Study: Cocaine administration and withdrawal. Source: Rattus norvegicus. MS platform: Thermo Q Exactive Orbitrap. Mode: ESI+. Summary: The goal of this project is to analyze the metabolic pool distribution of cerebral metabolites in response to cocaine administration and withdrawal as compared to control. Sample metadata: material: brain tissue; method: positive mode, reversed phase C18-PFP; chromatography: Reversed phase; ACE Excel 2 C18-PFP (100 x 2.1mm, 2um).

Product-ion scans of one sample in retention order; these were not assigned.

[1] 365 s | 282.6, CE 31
MZ & INTENSITY [%] \\
171.4 & 6 \\
208.9 & 7 \\
223.2 & 14 \\
236.1 & 11 \\
237.0 & 18 \\
239.1 & 17 \\
247.3 & 16 \\
250.0 & 34 \\
251.1 & 38 \\
253.0 & 7 \\
264.0 & 21 \\
265.0 & 100 \\
266.0 & 11 \\
267.0 & 11 \\

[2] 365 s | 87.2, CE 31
MZ & INTENSITY [%] \\
55.1 & 100 \\
57.2 & 9 \\
59.1 & 2 \\
69.1 & 63 \\
87.1 & 3 \\

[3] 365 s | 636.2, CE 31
MZ & INTENSITY [%] \\
333.0 & 4 \\
347.2 & 9 \\
348.2 & 11 \\
349.2 & 53 \\
350.4 & 13 \\
351.2 & 100 \\
352.2 & 7 \\
368.9 & 4 \\
455.1 & 4 \\
575.0 & 5 \\
602.7 & 3 \\
603.5 & 4 \\
617.1 & 14 \\
617.9 & 4 \\

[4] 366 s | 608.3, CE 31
MZ & INTENSITY [%] \\
311.2 & 1 \\
323.3 & 100 \\
324.3 & 16 \\
339.7 & 2 \\
340.7 & 10 \\
557.5 & 1 \\
559.5 & 8 \\
573.5 & 3 \\
576.4 & 1 \\
588.7 & 4 \\
589.5 & 12 \\
590.7 & 21 \\
591.3 & 60 \\

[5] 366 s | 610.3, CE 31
MZ & INTENSITY [%] \\
313.3 & 18 \\
323.3 & 42 \\
324.3 & 47 \\
325.2 & 9 \\
337.3 & 14 \\
355.1 & 10 \\
560.4 & 5 \\
561.5 & 5 \\
575.4 & 12 \\
577.3 & 10 \\
590.6 & 11 \\
591.4 & 89 \\
592.3 & 100 \\
593.3 & 33 \\

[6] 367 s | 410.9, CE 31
MZ & INTENSITY [%] \\
298.5 & 26 \\
323.3 & 36 \\
333.2 & 33 \\
348.3 & 50 \\
349.1 & 68 \\
350.3 & 63 \\
351.2 & 100 \\
366.4 & 32 \\
367.4 & 52 \\
368.6 & 37 \\
378.6 & 95 \\
379.3 & 63 \\
392.5 & 99 \\
393.3 & 88 \\

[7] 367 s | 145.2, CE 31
MZ & INTENSITY [%] \\
85.1 & 100 \\
86.2 & 6 \\
99.1 & 3 \\
101.0 & 3 \\
103.1 & 5 \\
127.1 & 50 \\

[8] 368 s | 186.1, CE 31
MZ & INTENSITY [%] \\
110.1 & 100 \\
111.2 & 7 \\
123.2 & 8 \\
126.0 & 8 \\
141.1 & 7 \\
143.1 & 7 \\
149.2 & 7 \\
153.0 & 19 \\
154.1 & 10 \\
155.0 & 7 \\
157.1 & 10 \\
167.1 & 69 \\
168.2 & 30 \\
169.1 & 37 \\

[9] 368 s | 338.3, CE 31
MZ & INTENSITY [%] \\
135.1 & 4 \\
149.2 & 5 \\
163.2 & 4 \\
170.2 & 4 \\
177.2 & 4 \\
198.2 & 5 \\
212.3 & 6 \\
226.3 & 7 \\
240.3 & 6 \\
254.2 & 6 \\
268.2 & 6 \\
282.3 & 6 \\
303.3 & 68 \\
321.2 & 100 \\

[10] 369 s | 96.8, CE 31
MZ & INTENSITY [%] \\
55.1 & 100 \\
69.2 & 98 \\
82.2 & 17 \\

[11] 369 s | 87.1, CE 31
MZ & INTENSITY [%] \\
55.1 & 100 \\
57.1 & 9 \\
69.2 & 65 \\
87.2 & 1 \\

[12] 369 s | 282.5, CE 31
MZ & INTENSITY [%] \\
153.0 & 30 \\
222.2 & 11 \\
223.1 & 17 \\
236.1 & 12 \\
237.0 & 26 \\
238.0 & 11 \\
239.1 & 21 \\
247.4 & 15 \\
249.9 & 49 \\
251.0 & 39 \\
253.0 & 11 \\
263.5 & 24 \\
264.3 & 33 \\
265.1 & 100 \\

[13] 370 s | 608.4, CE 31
MZ & INTENSITY [%] \\
266.7 & 1 \\
267.4 & 2 \\
557.9 & 1 \\
558.7 & 5 \\
559.6 & 12 \\
561.0 & 2 \\
574.9 & 1 \\
575.6 & 3 \\
576.5 & 1 \\
577.3 & 1 \\
589.4 & 16 \\
590.4 & 40 \\
591.2 & 100 \\
591.9 & 1 \\

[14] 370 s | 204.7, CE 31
MZ & INTENSITY [%] \\
149.0 & 4 \\
158.1 & 4 \\
159.0 & 4 \\
160.0 & 5 \\
161.0 & 69 \\
169.1 & 19 \\
170.1 & 24 \\
172.0 & 11 \\
173.0 & 8 \\
177.0 & 5 \\
179.1 & 15 \\
186.1 & 86 \\
187.1 & 100 \\
188.0 & 5 \\

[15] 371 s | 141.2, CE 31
MZ & INTENSITY [%] \\
58.1 & 3 \\
82.1 & 2 \\
84.1 & 64 \\
85.1 & 18 \\
95.1 & 1 \\
97.0 & 13 \\
98.2 & 1 \\
109.0 & 100 \\
113.2 & 1 \\
121.1 & 1 \\
123.1 & 4 \\
124.2 & 1 \\
127.0 & 22 \\
141.1 & 5 \\

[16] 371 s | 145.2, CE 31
MZ & INTENSITY [%] \\
85.1 & 100 \\
86.1 & 6 \\
99.1 & 2 \\
101.0 & 3 \\
103.2 & 4 \\
127.1 & 46 \\

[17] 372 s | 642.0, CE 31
MZ & INTENSITY [%] \\
320.8 & 20 \\
581.2 & 32 \\
584.8 & 23 \\
595.1 & 42 \\
599.3 & 21 \\
605.3 & 72 \\
606.6 & 24 \\
608.4 & 33 \\
609.2 & 61 \\
620.0 & 26 \\
622.3 & 21 \\
623.1 & 100 \\
624.1 & 51 \\
629.0 & 28 \\

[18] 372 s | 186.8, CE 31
MZ & INTENSITY [%] \\
111.2 & 13 \\
123.1 & 18 \\
126.2 & 11 \\
127.2 & 8 \\
129.1 & 39 \\
140.1 & 10 \\
143.1 & 14 \\
151.1 & 15 \\
154.0 & 20 \\
155.1 & 63 \\
159.1 & 9 \\
168.3 & 49 \\
169.1 & 100 \\
170.0 & 11 \\

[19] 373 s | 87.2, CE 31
MZ & INTENSITY [%] \\
55.1 & 100 \\
57.2 & 9 \\
59.2 & 2 \\
69.1 & 52 \\

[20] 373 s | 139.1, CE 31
MZ & INTENSITY [%] \\
107.0 & 67 \\
121.0 & 100 \\
125.1 & 12 \\
139.1 & 13 \\

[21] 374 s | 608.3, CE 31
MZ & INTENSITY [%] \\
249.3 & 2 \\
267.1 & 7 \\
557.6 & 3 \\
559.5 & 11 \\
562.0 & 2 \\
563.1 & 2 \\
574.7 & 3 \\
575.4 & 4 \\
576.4 & 2 \\
588.5 & 3 \\
589.2 & 36 \\
590.2 & 46 \\
591.2 & 100 \\
593.0 & 2 \\

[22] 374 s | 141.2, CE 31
MZ & INTENSITY [%] \\
58.1 & 3 \\
84.1 & 48 \\
85.1 & 16 \\
95.1 & 2 \\
97.0 & 12 \\
98.1 & 1 \\
109.0 & 100 \\
121.1 & 1 \\
122.1 & 3 \\
123.1 & 4 \\
124.2 & 1 \\
127.1 & 24 \\
141.1 & 5 \\

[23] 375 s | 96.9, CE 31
MZ & INTENSITY [%] \\
54.9 & 100 \\
67.0 & 13 \\
69.2 & 53 \\
79.2 & 32 \\

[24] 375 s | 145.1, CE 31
MZ & INTENSITY [%] \\
85.1 & 100 \\
86.2 & 6 \\
98.2 & 1 \\
99.1 & 14 \\
101.1 & 5 \\
103.1 & 5 \\
127.0 & 97 \\

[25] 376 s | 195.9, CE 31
MZ & INTENSITY [%] \\
137.1 & 2 \\
151.1 & 2 \\
154.1 & 6 \\
163.3 & 8 \\
164.0 & 100 \\
165.0 & 1 \\
167.1 & 2 \\
177.0 & 3 \\
178.1 & 5 \\
179.1 & 1 \\
180.9 & 1 \\

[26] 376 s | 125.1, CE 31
MZ & INTENSITY [%] \\
93.1 & 11 \\
107.0 & 100 \\
125.0 & 10 \\

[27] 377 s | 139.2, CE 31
MZ & INTENSITY [%] \\
83.1 & 1 \\
95.1 & 1 \\
107.1 & 59 \\
121.1 & 100 \\
125.1 & 10 \\
139.0 & 11 \\

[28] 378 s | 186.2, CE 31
MZ & INTENSITY [%] \\
110.1 & 100 \\
111.2 & 7 \\
126.2 & 14 \\
139.2 & 10 \\
140.2 & 11 \\
141.1 & 9 \\
153.0 & 7 \\
153.9 & 41 \\
154.9 & 8 \\
157.0 & 15 \\
158.2 & 7 \\
167.0 & 74 \\
168.1 & 39 \\
169.0 & 49 \\

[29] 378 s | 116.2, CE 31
MZ & INTENSITY [%] \\
56.2 & 2 \\
70.1 & 64 \\
71.1 & 1 \\
74.2 & 1 \\
84.1 & 100 \\
85.1 & 2 \\
87.1 & 2 \\
88.1 & 3 \\
97.4 & 1 \\
98.1 & 2 \\
116.2 & 2 \\

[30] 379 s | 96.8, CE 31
MZ & INTENSITY [%] \\
55.2 & 23 \\
67.3 & 22 \\
67.9 & 13 \\
69.1 & 100 \\
79.2 & 88 \\

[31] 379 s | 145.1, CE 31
MZ & INTENSITY [%] \\
85.1 & 51 \\
86.1 & 4 \\
98.2 & 1 \\
99.1 & 18 \\
103.2 & 3 \\
127.0 & 100 \\

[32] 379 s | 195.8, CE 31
MZ & INTENSITY [%] \\
164.0 & 100 \\
181.6 & 1 \\

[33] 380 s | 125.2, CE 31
MZ & INTENSITY [%] \\
93.0 & 12 \\
107.0 & 100 \\
108.1 & 1 \\
125.0 & 10 \\

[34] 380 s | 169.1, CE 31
MZ & INTENSITY [%] \\
107.1 & 7 \\
109.2 & 4 \\
123.1 & 15 \\
124.1 & 3 \\
125.1 & 5 \\
132.0 & 3 \\
133.2 & 3 \\
136.1 & 6 \\
137.0 & 57 \\
140.1 & 6 \\
141.1 & 41 \\
150.3 & 18 \\
151.1 & 100 \\
152.1 & 10 \\

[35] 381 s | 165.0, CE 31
MZ & INTENSITY [%] \\
105.1 & 1 \\
118.0 & 23 \\
119.1 & 2 \\
123.2 & 2 \\
132.0 & 91 \\
133.0 & 100 \\
134.0 & 57 \\
134.9 & 3 \\
147.1 & 1 \\
149.9 & 4 \\
150.8 & 2 \\

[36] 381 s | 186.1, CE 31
MZ & INTENSITY [%] \\
110.1 & 100 \\
111.1 & 11 \\
126.1 & 18 \\
139.1 & 14 \\
140.1 & 14 \\
143.1 & 11 \\
153.0 & 9 \\
153.9 & 46 \\
157.1 & 22 \\
158.1 & 12 \\
167.1 & 92 \\
168.2 & 60 \\
169.1 & 45 \\
170.0 & 16 \\

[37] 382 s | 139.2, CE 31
MZ & INTENSITY [%] \\
81.1 & 1 \\
83.0 & 3 \\
93.1 & 2 \\
95.2 & 4 \\
96.1 & 1 \\
97.1 & 1 \\
107.1 & 44 \\
110.1 & 1 \\
111.1 & 2 \\
121.0 & 100 \\
122.1 & 2 \\
125.1 & 8 \\
139.0 & 9 \\

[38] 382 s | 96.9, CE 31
MZ & INTENSITY [%] \\
55.3 & 30 \\
68.1 & 21 \\
69.1 & 100 \\
70.2 & 3 \\
79.2 & 40 \\
79.9 & 3 \\
97.1 & 4 \\

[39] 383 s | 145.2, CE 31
MZ & INTENSITY [%] \\
85.1 & 49 \\
86.2 & 3 \\
98.2 & 1 \\
99.1 & 23 \\
103.2 & 3 \\
127.0 & 100 \\
128.1 & 1 \\

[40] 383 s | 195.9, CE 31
MZ & INTENSITY [%] \\
164.0 & 100 \\
181.8 & 1 \\

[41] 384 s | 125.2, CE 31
MZ & INTENSITY [%] \\
93.1 & 8 \\
107.1 & 100 \\
125.1 & 7 \\

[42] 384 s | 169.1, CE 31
MZ & INTENSITY [%] \\
107.2 & 7 \\
109.2 & 6 \\
122.2 & 3 \\
123.1 & 18 \\
124.1 & 3 \\
125.1 & 4 \\
126.1 & 3 \\
136.9 & 52 \\
140.1 & 7 \\
141.1 & 38 \\
150.2 & 14 \\
151.1 & 100 \\
152.1 & 7 \\
155.0 & 2 \\

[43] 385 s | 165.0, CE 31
MZ & INTENSITY [%] \\
105.1 & 1 \\
118.0 & 20 \\
119.0 & 2 \\
123.2 & 2 \\
132.0 & 85 \\
133.0 & 100 \\
134.0 & 51 \\
135.0 & 3 \\
136.0 & 1 \\
146.1 & 1 \\
147.1 & 2 \\
150.0 & 4 \\
151.0 & 2 \\

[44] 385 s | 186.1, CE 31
MZ & INTENSITY [%] \\
110.1 & 100 \\
111.1 & 13 \\
123.1 & 14 \\
126.1 & 16 \\
139.1 & 16 \\
140.2 & 17 \\
143.1 & 10 \\
151.2 & 12 \\
154.0 & 22 \\
157.1 & 22 \\
167.1 & 96 \\
168.2 & 68 \\
169.1 & 64 \\
170.0 & 25 \\

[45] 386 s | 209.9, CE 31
MZ & INTENSITY [%] \\
139.1 & 8 \\
163.0 & 10 \\
164.0 & 7 \\
166.0 & 2 \\
167.1 & 10 \\
177.1 & 7 \\
178.0 & 100 \\
179.2 & 2 \\
180.0 & 3 \\
181.0 & 2 \\
182.1 & 6 \\
191.1 & 6 \\
192.1 & 7 \\
195.9 & 2 \\

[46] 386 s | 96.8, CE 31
MZ & INTENSITY [%] \\
55.2 & 18 \\
67.1 & 3 \\
68.0 & 9 \\
69.1 & 68 \\
79.1 & 100 \\
79.7 & 4 \\
97.1 & 24 \\

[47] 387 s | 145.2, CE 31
MZ & INTENSITY [%] \\
85.1 & 39 \\
86.2 & 2 \\
99.1 & 24 \\
101.1 & 1 \\
103.2 & 2 \\
127.1 & 100 \\
128.1 & 2 \\

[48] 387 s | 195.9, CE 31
MZ & INTENSITY [%] \\
164.0 & 100 \\
181.7 & 1 \\

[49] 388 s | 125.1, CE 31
MZ & INTENSITY [%] \\
93.1 & 10 \\
107.0 & 100 \\
125.0 & 10 \\

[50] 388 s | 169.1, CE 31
MZ & INTENSITY [%] \\
107.1 & 8 \\
109.2 & 5 \\
123.1 & 14 \\
124.1 & 2 \\
125.1 & 4 \\
126.2 & 3 \\
127.1 & 2 \\
136.3 & 3 \\
137.0 & 31 \\
140.1 & 5 \\
141.1 & 34 \\
150.3 & 11 \\
151.1 & 100 \\
152.1 & 7 \\

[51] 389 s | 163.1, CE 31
MZ & INTENSITY [%] \\
89.2 & 11 \\
101.1 & 3 \\
107.1 & 40 \\
116.2 & 3 \\
117.1 & 9 \\
118.0 & 21 \\
119.0 & 4 \\
130.0 & 7 \\
131.0 & 14 \\
132.0 & 100 \\
134.0 & 59 \\
135.0 & 4 \\
145.1 & 13 \\
150.0 & 6 \\

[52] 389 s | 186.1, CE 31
MZ & INTENSITY [%] \\
110.1 & 98 \\
111.1 & 12 \\
123.2 & 17 \\
126.1 & 12 \\
139.1 & 16 \\
140.2 & 19 \\
143.0 & 12 \\
153.9 & 23 \\
157.1 & 24 \\
158.0 & 12 \\
167.1 & 89 \\
168.1 & 57 \\
169.1 & 100 \\
170.1 & 41 \\

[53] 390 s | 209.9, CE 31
MZ & INTENSITY [%] \\
139.2 & 8 \\
163.0 & 12 \\
164.0 & 8 \\
166.3 & 2 \\
167.1 & 9 \\
168.1 & 1 \\
177.9 & 100 \\
179.1 & 2 \\
180.0 & 3 \\
181.2 & 2 \\
182.1 & 3 \\
191.1 & 6 \\
192.1 & 6 \\
193.1 & 1 \\

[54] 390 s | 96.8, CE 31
MZ & INTENSITY [%] \\
55.2 & 9 \\
68.2 & 1 \\
69.2 & 24 \\
79.0 & 100 \\
80.2 & 2 \\

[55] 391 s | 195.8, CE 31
MZ & INTENSITY [%] \\
164.1 & 100 \\

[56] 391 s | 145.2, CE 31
MZ & INTENSITY [%] \\
85.1 & 35 \\
86.2 & 2 \\
98.3 & 2 \\
99.1 & 25 \\
103.1 & 2 \\
127.0 & 100 \\
128.0 & 1 \\

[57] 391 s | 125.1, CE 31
MZ & INTENSITY [%] \\
93.0 & 11 \\
97.2 & 1 \\
107.0 & 100 \\
125.0 & 9 \\

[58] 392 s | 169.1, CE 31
MZ & INTENSITY [%] \\
107.1 & 8 \\
109.1 & 4 \\
122.1 & 2 \\
123.2 & 17 \\
124.1 & 2 \\
125.2 & 3 \\
127.1 & 2 \\
137.0 & 20 \\
140.1 & 5 \\
141.1 & 33 \\
149.1 & 2 \\
150.3 & 11 \\
151.1 & 100 \\
152.2 & 6 \\

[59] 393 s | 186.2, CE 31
MZ & INTENSITY [%] \\
110.1 & 74 \\
111.1 & 9 \\
123.1 & 19 \\
139.1 & 17 \\
140.2 & 14 \\
143.0 & 12 \\
151.1 & 13 \\
154.0 & 12 \\
157.1 & 17 \\
158.1 & 8 \\
167.1 & 75 \\
168.2 & 56 \\
169.1 & 100 \\
170.1 & 46 \\

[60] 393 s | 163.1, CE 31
MZ & INTENSITY [%] \\
89.1 & 15 \\
105.0 & 4 \\
107.1 & 55 \\
117.1 & 13 \\
118.0 & 22 \\
119.0 & 6 \\
130.0 & 6 \\
131.0 & 21 \\
132.0 & 100 \\
133.9 & 65 \\
135.1 & 5 \\
144.1 & 4 \\
145.1 & 18 \\
150.0 & 6 \\

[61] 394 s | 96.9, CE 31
MZ & INTENSITY [%] \\
55.0 & 6 \\
68.2 & 4 \\
69.2 & 8 \\
79.1 & 100 \\
97.2 & 2 \\

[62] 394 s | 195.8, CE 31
MZ & INTENSITY [%] \\
164.0 & 100 \\
178.1 & 1 \\

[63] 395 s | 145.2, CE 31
MZ & INTENSITY [%] \\
85.1 & 35 \\
86.1 & 2 \\
98.4 & 2 \\
99.1 & 24 \\
103.2 & 2 \\
127.0 & 100 \\
128.1 & 1 \\

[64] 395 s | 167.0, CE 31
MZ & INTENSITY [%] \\
107.1 & 5 \\
120.1 & 16 \\
121.2 & 32 \\
123.1 & 8 \\
124.1 & 4 \\
125.2 & 4 \\
134.0 & 12 \\
135.0 & 100 \\
136.1 & 3 \\
138.1 & 12 \\
139.1 & 12 \\
148.1 & 9 \\
149.0 & 35 \\
153.0 & 3 \\

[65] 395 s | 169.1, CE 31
MZ & INTENSITY [%] \\
107.1 & 8 \\
109.0 & 5 \\
122.0 & 2 \\
123.2 & 16 \\
124.2 & 2 \\
125.2 & 2 \\
133.2 & 2 \\
137.1 & 17 \\
140.1 & 4 \\
141.1 & 30 \\
149.0 & 3 \\
150.3 & 13 \\
151.0 & 100 \\
152.1 & 4 \\

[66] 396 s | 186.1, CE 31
MZ & INTENSITY [%] \\
110.1 & 79 \\
123.2 & 22 \\
126.1 & 11 \\
138.9 & 24 \\
140.1 & 14 \\
143.0 & 14 \\
151.2 & 15 \\
154.0 & 15 \\
157.1 & 19 \\
158.1 & 9 \\
167.1 & 97 \\
168.2 & 56 \\
169.0 & 100 \\
170.0 & 69 \\

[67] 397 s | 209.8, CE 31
MZ & INTENSITY [%] \\
124.2 & 1 \\
139.1 & 7 \\
163.0 & 14 \\
164.0 & 7 \\
166.2 & 2 \\
167.2 & 7 \\
168.1 & 1 \\
178.0 & 100 \\
180.0 & 3 \\
181.3 & 2 \\
182.1 & 2 \\
191.1 & 4 \\
192.1 & 4 \\
195.7 & 2 \\

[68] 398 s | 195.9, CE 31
MZ & INTENSITY [%] \\
164.1 & 100 \\
178.1 & 1 \\

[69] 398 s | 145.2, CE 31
MZ & INTENSITY [%] \\
85.2 & 30 \\
86.2 & 2 \\
98.2 & 2 \\
99.1 & 26 \\
103.1 & 2 \\
127.0 & 100 \\

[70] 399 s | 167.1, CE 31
MZ & INTENSITY [%] \\
107.1 & 9 \\
109.1 & 5 \\
120.2 & 23 \\
121.1 & 45 \\
123.1 & 11 \\
124.1 & 5 \\
125.2 & 5 \\
134.2 & 7 \\
135.0 & 100 \\
138.1 & 15 \\
139.1 & 21 \\
148.1 & 12 \\
149.0 & 61 \\
150.0 & 9 \\

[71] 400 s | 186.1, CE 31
MZ & INTENSITY [%] \\
110.1 & 71 \\
111.1 & 9 \\
120.1 & 9 \\
123.3 & 22 \\
139.1 & 14 \\
140.2 & 14 \\
142.9 & 17 \\
151.2 & 11 \\
154.1 & 13 \\
157.2 & 19 \\
167.1 & 80 \\
168.2 & 49 \\
169.0 & 100 \\
170.1 & 58 \\

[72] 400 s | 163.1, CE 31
MZ & INTENSITY [%] \\
89.1 & 30 \\
101.2 & 6 \\
107.2 & 100 \\
117.1 & 18 \\
118.1 & 22 \\
119.0 & 9 \\
130.0 & 13 \\
131.0 & 26 \\
132.0 & 98 \\
133.9 & 62 \\
135.1 & 6 \\
144.0 & 5 \\
145.0 & 25 \\
150.0 & 4 \\

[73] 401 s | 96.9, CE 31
MZ & INTENSITY [%] \\
55.2 & 3 \\
69.3 & 9 \\
79.0 & 100 \\
79.8 & 1 \\

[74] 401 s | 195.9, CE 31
MZ & INTENSITY [%] \\
151.0 & 1 \\
163.9 & 100 \\
177.0 & 2 \\
178.1 & 2 \\
181.9 & 1 \\

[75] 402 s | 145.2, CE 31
MZ & INTENSITY [%] \\
85.1 & 39 \\
86.1 & 3 \\
98.2 & 2 \\
99.1 & 25 \\
103.1 & 2 \\
127.0 & 100 \\
128.2 & 1 \\

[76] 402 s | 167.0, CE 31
MZ & INTENSITY [%] \\
107.2 & 15 \\
120.1 & 30 \\
121.2 & 69 \\
123.1 & 18 \\
124.1 & 11 \\
125.1 & 11 \\
134.1 & 11 \\
135.0 & 100 \\
136.0 & 9 \\
138.1 & 26 \\
139.1 & 32 \\
148.1 & 18 \\
149.0 & 87 \\
150.0 & 9 \\

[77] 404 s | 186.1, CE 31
MZ & INTENSITY [%] \\
110.1 & 91 \\
111.1 & 13 \\
120.0 & 11 \\
123.2 & 23 \\
139.1 & 19 \\
140.1 & 17 \\
143.1 & 20 \\
149.0 & 10 \\
151.1 & 15 \\
157.0 & 27 \\
167.1 & 100 \\
168.2 & 72 \\
169.1 & 91 \\
170.0 & 72 \\

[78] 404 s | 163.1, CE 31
MZ & INTENSITY [%] \\
89.1 & 28 \\
101.1 & 7 \\
107.1 & 100 \\
117.1 & 20 \\
118.0 & 19 \\
119.1 & 8 \\
130.0 & 9 \\
131.1 & 21 \\
132.0 & 84 \\
133.9 & 56 \\
135.0 & 5 \\
144.1 & 6 \\
145.0 & 25 \\
149.9 & 6 \\

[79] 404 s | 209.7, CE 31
MZ & INTENSITY [%] \\
139.1 & 13 \\
163.0 & 25 \\
164.1 & 9 \\
166.1 & 2 \\
167.1 & 14 \\
177.4 & 12 \\
178.0 & 100 \\
179.3 & 3 \\
180.0 & 3 \\
181.1 & 2 \\
182.1 & 4 \\
191.1 & 7 \\
192.1 & 8 \\
195.6 & 3 \\

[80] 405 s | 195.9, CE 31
MZ & INTENSITY [%] \\
149.2 & 1 \\
151.1 & 1 \\
154.1 & 2 \\
164.0 & 100 \\
167.1 & 1 \\
176.9 & 2 \\
178.1 & 4 \\
179.1 & 1 \\
181.8 & 2 \\

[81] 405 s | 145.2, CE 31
MZ & INTENSITY [%] \\
85.1 & 40 \\
86.2 & 3 \\
98.3 & 2 \\
99.1 & 25 \\
102.0 & 1 \\
103.1 & 2 \\
127.0 & 100 \\
128.1 & 1 \\

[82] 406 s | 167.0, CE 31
MZ & INTENSITY [%] \\
107.2 & 13 \\
109.2 & 9 \\
120.1 & 39 \\
121.2 & 69 \\
123.1 & 19 \\
124.1 & 8 \\
125.2 & 14 \\
134.1 & 13 \\
135.0 & 76 \\
138.1 & 23 \\
139.1 & 37 \\
148.0 & 20 \\
149.0 & 100 \\
150.1 & 12 \\

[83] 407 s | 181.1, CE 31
MZ & INTENSITY [%] \\
123.1 & 2 \\
132.3 & 3 \\
133.2 & 58 \\
134.1 & 100 \\
135.1 & 27 \\
136.2 & 2 \\
138.2 & 2 \\
149.0 & 73 \\
152.1 & 8 \\
153.1 & 3 \\
161.0 & 2 \\
162.1 & 11 \\
163.1 & 22 \\
164.1 & 4 \\

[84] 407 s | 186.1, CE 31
MZ & INTENSITY [%] \\
110.1 & 84 \\
111.1 & 10 \\
120.1 & 11 \\
123.1 & 20 \\
139.1 & 22 \\
140.1 & 16 \\
143.1 & 17 \\
151.2 & 13 \\
154.0 & 9 \\
157.2 & 24 \\
167.1 & 100 \\
168.2 & 65 \\
169.1 & 85 \\
170.0 & 80 \\

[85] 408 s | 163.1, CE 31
MZ & INTENSITY [%] \\
89.2 & 28 \\
101.2 & 7 \\
107.1 & 100 \\
117.1 & 16 \\
118.0 & 20 \\
119.1 & 8 \\
129.9 & 7 \\
131.1 & 14 \\
132.0 & 91 \\
133.9 & 51 \\
135.0 & 6 \\
144.0 & 7 \\
145.1 & 24 \\
146.1 & 8 \\

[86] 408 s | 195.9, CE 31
MZ & INTENSITY [%] \\
89.2 & 1 \\
133.1 & 1 \\
149.2 & 3 \\
151.1 & 3 \\
153.2 & 1 \\
154.1 & 2 \\
163.2 & 8 \\
164.0 & 100 \\
167.1 & 2 \\
168.1 & 3 \\
177.0 & 5 \\
178.1 & 7 \\
179.1 & 2 \\
181.8 & 1 \\

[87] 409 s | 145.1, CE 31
MZ & INTENSITY [%] \\
84.2 & 1 \\
85.1 & 47 \\
86.1 & 3 \\
98.2 & 2 \\
99.1 & 24 \\
102.0 & 1 \\
103.1 & 3 \\
127.0 & 100 \\

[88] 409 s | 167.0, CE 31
MZ & INTENSITY [%] \\
105.1 & 9 \\
107.1 & 11 \\
120.1 & 43 \\
121.1 & 84 \\
123.2 & 20 \\
124.1 & 13 \\
125.2 & 13 \\
134.0 & 12 \\
135.1 & 47 \\
138.1 & 29 \\
139.1 & 47 \\
148.1 & 14 \\
149.0 & 100 \\
150.0 & 12 \\

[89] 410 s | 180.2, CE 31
MZ & INTENSITY [%] \\
105.1 & 3 \\
132.1 & 7 \\
133.1 & 84 \\
134.1 & 98 \\
135.2 & 27 \\
137.2 & 3 \\
145.1 & 4 \\
147.0 & 4 \\
151.0 & 37 \\
152.1 & 26 \\
153.2 & 5 \\
161.2 & 16 \\
162.0 & 39 \\
163.1 & 100 \\

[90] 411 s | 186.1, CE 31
MZ & INTENSITY [%] \\
95.1 & 9 \\
104.1 & 8 \\
110.1 & 70 \\
120.0 & 12 \\
123.2 & 26 \\
139.1 & 12 \\
140.1 & 14 \\
143.0 & 15 \\
151.2 & 13 \\
157.1 & 19 \\
167.1 & 83 \\
168.2 & 49 \\
169.1 & 100 \\
170.0 & 80 \\

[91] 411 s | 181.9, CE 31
MZ & INTENSITY [%] \\
133.2 & 49 \\
134.2 & 100 \\
135.1 & 44 \\
136.1 & 6 \\
140.1 & 1 \\
149.0 & 16 \\
150.1 & 2 \\
153.1 & 3 \\
154.1 & 8 \\
161.0 & 2 \\
162.0 & 4 \\
163.1 & 9 \\
164.0 & 14 \\
165.1 & 2 \\
